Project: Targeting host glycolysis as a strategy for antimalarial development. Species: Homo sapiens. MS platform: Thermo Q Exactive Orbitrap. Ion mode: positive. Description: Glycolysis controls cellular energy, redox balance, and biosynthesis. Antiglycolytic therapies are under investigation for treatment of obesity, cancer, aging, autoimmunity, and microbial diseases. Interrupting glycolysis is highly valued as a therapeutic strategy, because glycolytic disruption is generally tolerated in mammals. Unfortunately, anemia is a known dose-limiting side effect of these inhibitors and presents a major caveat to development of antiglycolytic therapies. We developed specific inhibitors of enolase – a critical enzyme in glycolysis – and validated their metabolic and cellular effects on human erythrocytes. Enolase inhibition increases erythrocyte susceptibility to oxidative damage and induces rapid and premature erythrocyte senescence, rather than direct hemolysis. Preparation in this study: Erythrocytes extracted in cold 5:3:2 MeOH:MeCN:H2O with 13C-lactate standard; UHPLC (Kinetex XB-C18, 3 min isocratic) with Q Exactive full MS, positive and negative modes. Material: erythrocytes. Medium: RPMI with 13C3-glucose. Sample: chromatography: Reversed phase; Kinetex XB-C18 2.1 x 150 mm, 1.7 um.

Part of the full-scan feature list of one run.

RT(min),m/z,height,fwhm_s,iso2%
0.77,185.965,1.9e5,11,-
0.77,154.967,1.8e5,12,-
0.77,153.936,1.6e5,12,-
0.77,195.994,1.5e5,11,-
0.77,135.926,1.4e5,12,-
0.77,118.943,1.3e5,12,-
0.77,163.965,1.3e5,13,-
0.77,126.925,1.3e5,12,-
0.77,255.376,1.3e5,8,-
0.77,345.827,1.3e5,10,-
0.77,165.983,1.1e5,11,-
0.77,155.934,9.7e4,12,-
0.77,301.837,9.4e4,7,-
0.77,171.960,9.4e4,9,-
0.77,301.888,9.2e4,8,-
0.77,137.923,8.1e4,10,-
0.77,136.953,7.4e4,10,-
0.77,145.924,6.7e4,8,-
0.77,326.850,5.7e4,5,-
0.77,169.089,5.3e4,3,-
0.78,275.889,3.0e5,11,-
0.78,176.953,2.6e5,13,-
0.78,174.954,2.5e5,13,-
0.78,133.927,2.4e5,13,-
0.78,223.989,2.3e5,12,-
0.78,112.018,2.1e5,11,-
0.78,175.942,2.0e5,11,-
0.78,141.984,1.9e5,13,-
0.78,110.021,1.7e5,13,-
0.78,155.975,1.6e5,12,-
0.78,126.956,1.5e5,14,-
0.78,182.962,1.3e5,11,-
0.78,133.975,1.3e5,12,-
0.78,98.962,1.2e5,12,-
0.78,294.884,1.1e5,9,-
0.78,140.962,1.1e5,12,-
0.78,204.967,1.0e5,11,-
0.78,117.935,1.0e5,12,-
0.78,227.983,9.1e4,14,-
0.78,467.802,8.6e4,9,-
